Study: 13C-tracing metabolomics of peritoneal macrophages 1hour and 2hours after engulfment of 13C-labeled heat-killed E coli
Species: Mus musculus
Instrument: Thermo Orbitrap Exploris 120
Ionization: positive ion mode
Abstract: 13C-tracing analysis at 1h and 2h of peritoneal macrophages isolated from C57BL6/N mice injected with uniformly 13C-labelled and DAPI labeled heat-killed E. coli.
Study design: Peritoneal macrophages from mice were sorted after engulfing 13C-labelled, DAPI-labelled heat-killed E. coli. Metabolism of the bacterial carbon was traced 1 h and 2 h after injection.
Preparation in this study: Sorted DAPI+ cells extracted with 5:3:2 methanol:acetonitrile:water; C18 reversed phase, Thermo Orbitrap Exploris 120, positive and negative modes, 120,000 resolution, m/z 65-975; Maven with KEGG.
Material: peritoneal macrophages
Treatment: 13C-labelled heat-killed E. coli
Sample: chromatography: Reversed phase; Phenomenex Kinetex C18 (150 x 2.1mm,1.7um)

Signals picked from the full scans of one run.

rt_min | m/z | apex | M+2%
4.00 | 143.959 | 1.4e5 | -
4.00 | 163.990 | 1.4e5 | -
4.00 | 154.986 | 1.3e5 | -
4.00 | 182.980 | 1.2e5 | -
4.00 | 120.037 | 1.0e5 | -
4.00 | 156.011 | 9.4e4 | -
4.00 | 710.222 | 7.9e4 | -
4.00 | 154.979 | 7.7e4 | -
4.00 | 312.943 | 7.6e4 | -
4.00 | 193.930 | 7.4e4 | -
4.00 | 247.468 | 7.2e4 | -
4.00 | 157.006 | 4.7e4 | -
4.01 | 105.520 | 1.6e5 | -
4.01 | 162.998 | 1.2e5 | -
4.01 | 132.978 | 9.2e4 | -
4.01 | 217.003 | 9.1e4 | -
4.01 | 136.463 | 8.8e4 | -
4.01 | 153.998 | 5.3e4 | -
4.01 | 90.948 | 4.6e4 | -
4.01 | 305.894 | 4.6e4 | -
4.01 | 99.011 | 6.3e5 | -
4.01 | 170.469 | 1.1e5 | -
4.01 | 300.921 | 9.1e4 | -
4.01 | 148.471 | 8.0e4 | -
4.01 | 202.016 | 8.0e4 | -
4.01 | 408.788 | 7.3e4 | -
4.01 | 83.039 | 7.1e4 | -
4.01 | 157.976 | 5.2e4 | -
4.01 | 74.032 | 5.0e4 | -
4.01 | 197.993 | 2.1e5 | -
4.01 | 114.972 | 1.5e5 | -
4.01 | 155.974 | 1.3e5 | -
4.01 | 117.935 | 1.1e5 | -
4.01 | 201.991 | 9.7e4 | -
4.01 | 250.973 | 9.1e4 | -
4.01 | 69.495 | 8.8e4 | -
4.01 | 123.049 | 7.7e4 | -
4.01 | 248.901 | 7.5e4 | -
4.01 | 111.541 | 6.6e4 | -
4.01 | 157.994 | 6.1e4 | -
4.01 | 213.185 | 5.9e4 | -
4.01 | 160.965 | 5.4e4 | -
4.02 | 294.863 | 3.0e5 | -
4.02 | 274.901 | 1.1e5 | -
4.02 | 197.001 | 1.1e5 | -
4.02 | 172.996 | 8.5e4 | -
4.02 | 303.904 | 7.9e4 | -
4.02 | 318.908 | 7.7e4 | -
4.02 | 177.975 | 7.6e4 | -
4.02 | 104.031 | 7.3e4 | -
4.02 | 122.097 | 6.2e4 | -
4.02 | 299.913 | 4.1e5 | -
4.02 | 156.976 | 3.2e5 | -
4.02 | 169.998 | 1.1e5 | -
4.02 | 373.887 | 7.7e4 | -
4.02 | 297.917 | 7.4e4 | -
4.02 | 185.984 | 7.3e4 | -
4.02 | 394.788 | 7.0e4 | -
4.02 | 225.987 | 6.5e4 | -
4.02 | 161.494 | 6.1e4 | -
4.02 | 171.138 | 5.7e4 | -
4.02 | 116.962 | 4.8e4 | -
4.03 | 276.897 | 5.6e5 | -
4.03 | 97.969 | 1.7e5 | -
4.03 | 182.990 | 1.4e5 | -
4.03 | 94.545 | 1.1e5 | -
4.03 | 190.004 | 1.0e5 | -
4.03 | 296.860 | 9.4e4 | -
4.03 | 190.993 | 9.3e4 | -
4.03 | 135.945 | 6.4e4 | -
4.03 | 175.977 | 5.8e4 | -
4.03 | 174.128 | 4.5e4 | -
4.03 | 267.268 | 4.1e4 | -
4.03 | 130.967 | 8.6e5 | -
4.03 | 304.892 | 8.4e5 | -
4.03 | 148.977 | 6.2e5 | -
4.03 | 156.966 | 5.3e5 | -
4.03 | 149.956 | 1.9e5 | -
4.03 | 200.991 | 1.6e5 | -
4.03 | 82.022 | 1.0e5 | -
4.03 | 171.990 | 5.5e4 | -
4.03 | 199.000 | 4.1e4 | -
4.04 | 396.903 | 2.6e5 | -
4.04 | 146.961 | 2.0e5 | -
4.04 | 288.892 | 1.1e5 | -
4.04 | 102.533 | 7.5e4 | -
4.04 | 170.985 | 6.4e4 | -
4.04 | 402.821 | 6.3e4 | -
4.04 | 254.949 | 6.0e4 | -
4.04 | 288.919 | 4.2e4 | -
4.04 | 219.019 | 1.8e5 | -
4.04 | 83.536 | 1.6e5 | -
4.04 | 67.996 | 1.2e5 | -
4.04 | 83.038 | 1.1e5 | -
4.04 | 170.980 | 9.7e4 | -
4.04 | 363.790 | 9.0e4 | -
4.04 | 190.967 | 8.0e4 | -
4.04 | 137.037 | 7.1e4 | -
4.04 | 185.997 | 6.9e4 | -
4.05 | 116.524 | 4.2e5 | -
4.05 | 109.524 | 3.0e5 | -
4.05 | 155.003 | 1.7e5 | -
4.05 | 145.035 | 1.2e5 | -
4.05 | 94.547 | 1.1e5 | -
4.05 | 154.475 | 8.5e4 | -
4.05 | 74.060 | 8.2e4 | -
4.05 | 128.971 | 7.5e4 | -
4.05 | 92.006 | 4.9e4 | -
4.05 | 141.983 | 2.2e5 | -
4.05 | 302.896 | 1.4e5 | -
4.05 | 182.980 | 1.2e5 | -
4.05 | 278.897 | 9.3e4 | -
4.05 | 120.526 | 6.6e4 | -
4.05 | 318.792 | 5.1e4 | -
4.06 | 182.989 | 2.4e5 | -
4.06 | 158.963 | 1.2e5 | -
4.06 | 121.023 | 8.5e4 | -
4.06 | 199.013 | 7.7e4 | -
4.06 | 481.725 | 7.1e4 | -
4.06 | 316.891 | 7.0e4 | -
4.06 | 255.939 | 5.8e4 | -
4.06 | 264.873 | 5.8e4 | -
4.06 | 102.509 | 5.3e4 | -
4.06 | 256.264 | 5.0e4 | -
4.06 | 120.536 | 4.9e4 | -
4.06 | 512.822 | 4.7e4 | -
4.06 | 199.181 | 4.0e4 | -
4.06 | 154.486 | 6.7e4 | -
4.06 | 100.112 | 6.6e4 | -
4.06 | 148.472 | 6.0e4 | -
4.06 | 130.979 | 4.6e4 | -
4.06 | 115.964 | 8.7e5 | -
4.06 | 98.016 | 2.7e5 | -
4.06 | 174.977 | 9.9e4 | -
4.06 | 78.500 | 9.3e4 | -
4.06 | 141.955 | 7.5e4 | -
4.06 | 148.472 | 5.9e4 | -
4.06 | 153.998 | 4.6e4 | -
4.07 | 200.996 | 6.1e5 | -
4.07 | 173.001 | 1.1e5 | -
4.07 | 154.996 | 7.9e4 | -
4.07 | 188.000 | 6.5e4 | -
4.07 | 261.465 | 6.1e4 | -
4.07 | 271.227 | 5.9e4 | -
4.07 | 336.803 | 4.5e4 | -
4.07 | 89.011 | 1.6e5 | -
4.07 | 143.959 | 1.2e5 | -
4.07 | 136.463 | 6.5e4 | -
4.07 | 202.971 | 5.5e4 | -
4.08 | 113.519 | 8.8e4 | -
4.08 | 172.991 | 6.8e4 | -
4.08 | 89.003 | 6.7e4 | -
4.08 | 194.983 | 6.7e4 | -
4.08 | 153.127 | 6.3e4 | -
4.08 | 127.075 | 4.5e4 | -
4.08 | 201.973 | 5.9e4 | -
4.08 | 281.876 | 5.7e4 | -
4.08 | 199.001 | 5.1e4 | -
4.08 | 185.984 | 5.1e4 | -
4.08 | 332.887 | 4.4e4 | -
4.09 | 91.009 | 1.1e5 | -
4.09 | 133.530 | 4.2e4 | -
4.09 | 177.980 | 1.4e5 | -
4.09 | 131.035 | 1.0e5 | -
4.09 | 182.981 | 9.9e4 | -
4.09 | 154.986 | 9.9e4 | -
4.09 | 86.006 | 7.7e4 | -
4.09 | 125.536 | 7.6e4 | -
4.09 | 173.959 | 6.7e4 | -
4.09 | 290.913 | 5.8e4 | -
4.09 | 120.037 | 5.3e4 | -
4.09 | 170.488 | 4.9e4 | -
4.09 | 143.963 | 4.6e4 | -
4.10 | 101.012 | 8.8e4 | -
4.10 | 120.025 | 7.6e4 | -
4.10 | 83.039 | 6.8e4 | -
4.10 | 177.975 | 6.8e4 | -
4.10 | 163.965 | 6.0e4 | -
4.10 | 107.518 | 1.9e5 | -
4.10 | 225.987 | 5.5e4 | -
4.10 | 173.985 | 4.8e4 | -
4.10 | 108.015 | 5.8e4 | -
4.10 | 288.919 | 5.2e4 | -
4.11 | 182.980 | 9.9e4 | -
4.11 | 119.514 | 6.2e4 | -
4.11 | 277.905 | 4.8e4 | -
4.11 | 312.943 | 4.5e4 | -
4.11 | 161.494 | 4.5e4 | -
4.11 | 193.930 | 7.6e4 | -
4.12 | 110.523 | 1.1e5 | -
4.12 | 100.112 | 5.4e4 | -
4.12 | 168.999 | 5.4e4 | -
4.12 | 158.154 | 4.9e4 | -
4.12 | 187.984 | 4.4e4 | -
4.12 | 151.937 | 4.2e4 | -
4.12 | 157.994 | 4.0e4 | -
4.12 | 133.975 | 1.2e5 | -
4.12 | 91.006 | 8.4e4 | -
4.12 | 131.035 | 6.6e4 | -
4.12 | 288.892 | 6.5e4 | -
4.12 | 174.957 | 6.0e4 | -
4.12 | 318.792 | 6.0e4 | -
4.12 | 100.033 | 4.8e4 | -
4.12 | 263.865 | 4.8e4 | -
4.13 | 142.956 | 5.7e4 | -
4.13 | 132.004 | 5.1e4 | -
4.13 | 121.966 | 4.3e4 | -
4.13 | 91.505 | 4.8e5 | -
4.13 | 234.957 | 1.1e5 | -
4.13 | 153.091 | 5.3e4 | -
4.14 | 98.016 | 1.5e5 | -
4.14 | 141.091 | 4.9e4 | -
4.14 | 271.227 | 4.3e4 | -
4.14 | 199.991 | 4.0e4 | -
4.14 | 186.988 | 4.0e4 | -
4.14 | 115.964 | 7.1e5 | -
4.14 | 113.966 | 2.5e5 | -
4.14 | 154.992 | 2.0e5 | -
4.14 | 158.964 | 1.2e5 | -
4.14 | 101.012 | 1.2e5 | -
4.14 | 76.039 | 9.1e4 | -
4.14 | 182.991 | 8.6e4 | -
4.14 | 119.517 | 6.3e4 | -
4.14 | 108.015 | 5.1e4 | -
4.14 | 79.997 | 4.7e4 | -
4.14 | 269.138 | 4.6e4 | -
4.14 | 175.090 | 4.5e4 | -
4.14 | 167.070 | 4.0e4 | -
4.15 | 113.967 | 1.2e5 | -
4.15 | 163.491 | 6.0e4 | -
4.15 | 182.496 | 5.0e4 | -
4.15 | 235.000 | 6.8e4 | -
4.15 | 283.911 | 5.8e4 | -
4.15 | 330.916 | 5.2e4 | -
4.15 | 365.193 | 4.8e4 | -
4.15 | 189.008 | 3.9e4 | -
4.15 | 182.980 | 7.3e4 | -
4.15 | 69.495 | 5.4e4 | -
4.15 | 141.955 | 5.3e4 | -
4.15 | 194.982 | 5.1e4 | -
4.15 | 154.979 | 5.0e4 | -
4.16 | 111.522 | 6.8e5 | -
4.16 | 143.959 | 1.3e5 | -
4.16 | 181.988 | 6.1e4 | -
4.16 | 184.001 | 4.2e4 | -
4.16 | 94.547 | 5.8e4 | -
4.16 | 213.946 | 5.3e4 | -
4.16 | 96.011 | 4.7e4 | -
4.16 | 196.997 | 4.4e4 | -
4.17 | 101.012 | 1.1e5 | -
4.17 | 248.902 | 4.5e4 | -
4.17 | 408.787 | 4.1e4 | -
4.17 | 211.941 | 3.9e4 | -
4.17 | 313.929 | 3.9e4 | -
4.17 | 95.044 | 9.0e4 | -
4.17 | 174.957 | 5.6e4 | -
4.17 | 426.218 | 5.5e4 | -
4.17 | 128.971 | 4.4e4 | -
4.18 | 97.969 | 6.7e4 | -
4.18 | 83.039 | 6.1e4 | -
4.18 | 120.026 | 6.3e4 | -
4.19 | 182.990 | 6.3e4 | -
4.19 | 98.984 | 5.0e4 | -
4.19 | 90.507 | 1.0e6 | -
4.19 | 102.533 | 4.8e4 | -
4.19 | 381.800 | 4.4e4 | -
4.19 | 261.465 | 4.3e4 | -
4.20 | 98.016 | 1.1e5 | -
4.20 | 120.037 | 4.9e4 | -
4.20 | 138.980 | 4.4e4 | -
4.21 | 115.964 | 5.5e5 | -
4.21 | 133.975 | 8.4e4 | -
4.21 | 290.913 | 6.2e4 | -
4.21 | 173.959 | 5.0e4 | -
4.21 | 185.984 | 4.2e4 | -
4.21 | 361.222 | 4.2e4 | -
4.22 | 110.009 | 4.9e4 | -
4.22 | 90.507 | 8.4e5 | -
4.22 | 158.965 | 9.4e4 | -
4.23 | 182.981 | 6.2e4 | -
4.23 | 94.547 | 5.9e4 | -
4.23 | 78.501 | 5.1e4 | -
4.23 | 72.937 | 4.2e4 | -
4.23 | 91.025 | 4.1e4 | -
4.23 | 154.994 | 6.7e4 | -
4.23 | 182.990 | 6.4e4 | -
4.23 | 247.468 | 4.5e4 | -
4.23 | 175.480 | 4.5e4 | -
4.24 | 171.993 | 9.7e5 | -
4.24 | 143.959 | 1.1e5 | -
4.25 | 68.993 | 7.3e5 | -
4.25 | 158.003 | 5.2e5 | -
4.25 | 91.505 | 2.9e5 | -
4.26 | 90.507 | 7.6e5 | -
4.26 | 184.986 | 6.2e5 | -
4.26 | 82.537 | 6.6e5 | -
4.26 | 99.015 | 5.0e4 | -
4.27 | 143.040 | 1.2e5 | -
4.27 | 101.012 | 6.9e4 | -
4.28 | 143.959 | 6.5e4 | -
4.29 | 158.964 | 4.4e4 | -
4.29 | 111.522 | 4.2e5 | -
4.29 | 177.975 | 4.3e4 | -
4.30 | 133.975 | 7.4e4 | -
4.30 | 74.531 | 4.0e4 | -
4.31 | 77.999 | 9.0e5 | -
4.31 | 143.959 | 7.9e4 | -
4.31 | 141.983 | 4.9e4 | -
4.32 | 202.078 | 9.2e5 | -
4.32 | 101.012 | 6.5e4 | -
4.33 | 171.993 | 7.2e5 | -
4.33 | 193.989 | 4.3e4 | -
4.34 | 158.003 | 4.3e5 | -
4.34 | 91.505 | 2.6e5 | -
4.34 | 181.996 | 9.1e4 | -
4.34 | 90.507 | 6.6e5 | -
4.35 | 77.999 | 7.0e5 | -
4.35 | 119.029 | 7.7e4 | -
4.37 | 158.003 | 4.2e5 | -
4.37 | 131.974 | 8.7e5 | -
4.37 | 90.507 | 5.6e5 | -
4.37 | 91.024 | 4.4e4 | -
4.38 | 156.991 | 2.4e5 | -
4.38 | 77.999 | 6.3e5 | -
4.38 | 68.993 | 4.5e5 | -
4.38 | 101.012 | 6.6e4 | -
4.39 | 143.959 | 7.1e4 | -
4.39 | 90.507 | 6.3e5 | -
4.40 | 171.993 | 6.3e5 | -
4.40 | 112.520 | 1.3e5 | -
4.40 | 172.991 | 4.3e4 | -
4.41 | 90.507 | 6.6e5 | -
4.42 | 118.528 | 5.4e5 | -
4.42 | 101.012 | 6.1e4 | -
4.42 | 186.956 | 9.7e5 | -
4.42 | 171.993 | 6.7e5 | -
4.42 | 199.988 | 5.8e5 | -
4.43 | 81.521 | 1.0e6 | -
4.43 | 90.507 | 4.9e5 | -
4.44 | 109.023 | 4.5e5 | -
4.44 | 143.959 | 6.8e4 | -
4.44 | 98.016 | 5.3e4 | -
4.44 | 70.013 | 2.2e5 | -
4.45 | 156.991 | 1.8e5 | -
4.45 | 119.029 | 5.7e4 | -
4.46 | 171.993 | 5.9e5 | -
4.46 | 158.003 | 4.1e5 | -
4.47 | 119.029 | 5.3e4 | -
4.47 | 82.537 | 7.5e5 | -
4.48 | 77.999 | 4.8e5 | -
4.48 | 101.012 | 6.6e4 | -
4.48 | 159.969 | 8.5e5 | -
4.49 | 195.993 | 3.0e5 | -
4.49 | 184.986 | 4.0e5 | -
4.49 | 70.013 | 2.5e5 | -
4.50 | 171.993 | 5.4e5 | -
4.50 | 98.016 | 4.2e4 | -
4.50 | 202.078 | 8.2e5 | -
4.51 | 100.510 | 9.5e5 | -
4.51 | 101.011 | 5.5e4 | -
4.52 | 77.999 | 4.7e5 | -
4.52 | 181.996 | 8.8e4 | -
4.53 | 202.078 | 8.3e5 | -
4.54 | 119.029 | 4.1e4 | -
4.54 | 158.964 | 5.0e4 | -
4.55 | 77.999 | 4.7e5 | -
4.55 | 101.012 | 4.3e4 | -
4.55 | 158.003 | 3.7e5 | -
4.55 | 112.520 | 6.9e4 | -
4.56 | 181.996 | 8.2e4 | -
4.56 | 171.993 | 4.8e5 | -
4.57 | 68.993 | 2.6e5 | -
4.57 | 115.964 | 1.7e5 | -
4.57 | 112.520 | 5.3e4 | -
4.58 | 101.012 | 4.6e4 | -
4.59 | 68.993 | 2.5e5 | -
4.59 | 119.029 | 5.1e4 | -
4.60 | 112.520 | 6.0e4 | -
4.60 | 101.011 | 4.7e4 | -
4.61 | 90.507 | 4.0e5 | -
4.62 | 82.537 | 7.1e5 | -
4.62 | 98.016 | 4.7e4 | -
4.62 | 181.996 | 7.1e4 | -
4.63 | 101.012 | 5.4e4 | -
4.64 | 200.972 | 8.1e5 | -
4.64 | 90.507 | 5.0e5 | -
4.64 | 195.993 | 2.6e5 | -
4.64 | 485.812 | 1.2e5 | -
4.64 | 467.801 | 1.2e5 | -
4.64 | 317.900 | 6.8e4 | -
4.64 | 143.959 | 6.7e4 | -
4.64 | 508.828 | 5.3e4 | -
4.64 | 318.908 | 4.1e4 | -
4.64 | 159.969 | 7.7e5 | -
4.65 | 97.515 | 6.2e5 | -
4.65 | 102.034 | 5.2e5 | -
4.66 | 186.956 | 8.4e5 | -
4.66 | 158.963 | 4.7e4 | -
4.66 | 101.012 | 4.7e4 | -
4.67 | 81.521 | 8.9e5 | -
